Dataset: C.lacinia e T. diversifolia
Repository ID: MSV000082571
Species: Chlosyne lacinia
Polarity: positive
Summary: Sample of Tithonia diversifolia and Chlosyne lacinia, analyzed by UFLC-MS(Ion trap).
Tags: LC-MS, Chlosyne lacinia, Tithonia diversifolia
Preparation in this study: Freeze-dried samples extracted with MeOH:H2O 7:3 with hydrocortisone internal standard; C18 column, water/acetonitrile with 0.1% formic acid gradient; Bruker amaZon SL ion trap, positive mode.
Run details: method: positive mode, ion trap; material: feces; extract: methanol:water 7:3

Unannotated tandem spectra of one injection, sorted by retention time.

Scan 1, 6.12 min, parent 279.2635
ms2 = [(149.141, 100.0), (201.085, 10.2), (205.130, 35.7), (215.205, 4.3), (218.242, 4.8), (219.132, 82.1)]

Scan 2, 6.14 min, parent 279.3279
ms2 = [(149.125, 100.0), (167.148, 7.9), (187.149, 7.8), (201.112, 11.5), (205.130, 63.5), (219.103, 94.5), (256.055, 5.5), (261.179, 4.5)]

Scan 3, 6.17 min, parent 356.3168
ms2 = [(145.185, 10.5), (149.155, 7.0), (177.127, 100.0), (187.165, 4.7), (320.062, 5.2), (339.171, 16.7)]

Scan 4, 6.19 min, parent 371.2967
ms2 = [(129.147, 100.0), (147.155, 53.6), (147.836, 5.3), (209.216, 4.8), (241.236, 17.0), (246.123, 6.4), (259.287, 38.3), (264.220, 4.3), (281.324, 4.5), (309.191, 8.7), (314.336, 4.5), (335.149, 4.1), (341.213, 4.9), (353.111, 14.7), (353.345, 6.0), (355.147, 13.2)]

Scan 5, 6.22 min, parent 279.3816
ms2 = [(149.135, 100.0), (201.109, 11.0), (205.084, 57.9), (205.235, 5.1), (219.120, 79.3), (237.117, 4.4), (261.171, 6.6)]

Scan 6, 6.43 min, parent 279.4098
ms2 = [(149.122, 93.4), (167.113, 7.3), (199.210, 5.4), (201.108, 9.6), (205.173, 40.1), (206.150, 4.2), (219.102, 100.0)]

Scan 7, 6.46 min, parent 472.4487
ms2 = [(201.197, 8.6), (219.183, 7.4), (227.165, 8.5), (245.158, 5.6), (249.206, 13.1), (263.219, 4.5), (267.117, 5.3), (277.156, 25.2), (277.307, 4.8), (295.162, 49.8), (295.347, 4.4), (313.188, 10.9), (348.210, 7.1), (366.359, 6.2), (367.218, 4.9), (383.215, 100.0), (384.209, 13.1), (408.232, 6.0), (426.281, 22.8), (454.309, 6.4), (455.294, 59.3), (456.237, 8.8)]

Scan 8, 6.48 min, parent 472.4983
ms2 = [(153.180, 4.1), (155.169, 4.6), (173.111, 5.3), (181.128, 5.5), (219.142, 9.7), (227.231, 5.2), (245.200, 7.2), (249.170, 12.2), (263.125, 5.7), (267.150, 9.8), (277.139, 10.4), (295.171, 42.5), (296.149, 16.1), (313.171, 20.7), (366.228, 6.7), (383.212, 100.0), (384.245, 13.0), (408.271, 4.7), (426.274, 23.9), (454.269, 4.2), (455.272, 50.0)]

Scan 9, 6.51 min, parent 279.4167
ms2 = [(149.157, 100.0), (201.129, 8.1), (203.086, 4.0), (205.121, 27.0), (219.092, 62.4), (223.026, 5.5), (233.086, 4.4)]

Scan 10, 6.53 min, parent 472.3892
ms2 = [(173.144, 7.8), (175.165, 6.7), (203.132, 4.6), (217.162, 4.7), (221.164, 4.2), (227.226, 6.3), (231.181, 7.7), (245.201, 10.5), (249.177, 6.6), (251.133, 10.5), (263.219, 9.4), (277.162, 22.4), (295.165, 61.0), (313.195, 33.4), (320.178, 5.6), (366.241, 7.2), (383.237, 100.0), (384.212, 10.5), (408.271, 9.3), (426.274, 34.8), (454.278, 8.2), (455.267, 61.7)]

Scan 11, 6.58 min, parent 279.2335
ms2 = [(149.123, 100.0), (187.180, 6.8), (191.139, 12.6), (205.145, 50.3), (219.132, 59.3)]

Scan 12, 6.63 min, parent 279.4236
ms2 = [(149.127, 100.0), (201.168, 9.0), (205.069, 49.4), (207.086, 5.1), (219.146, 91.0)]
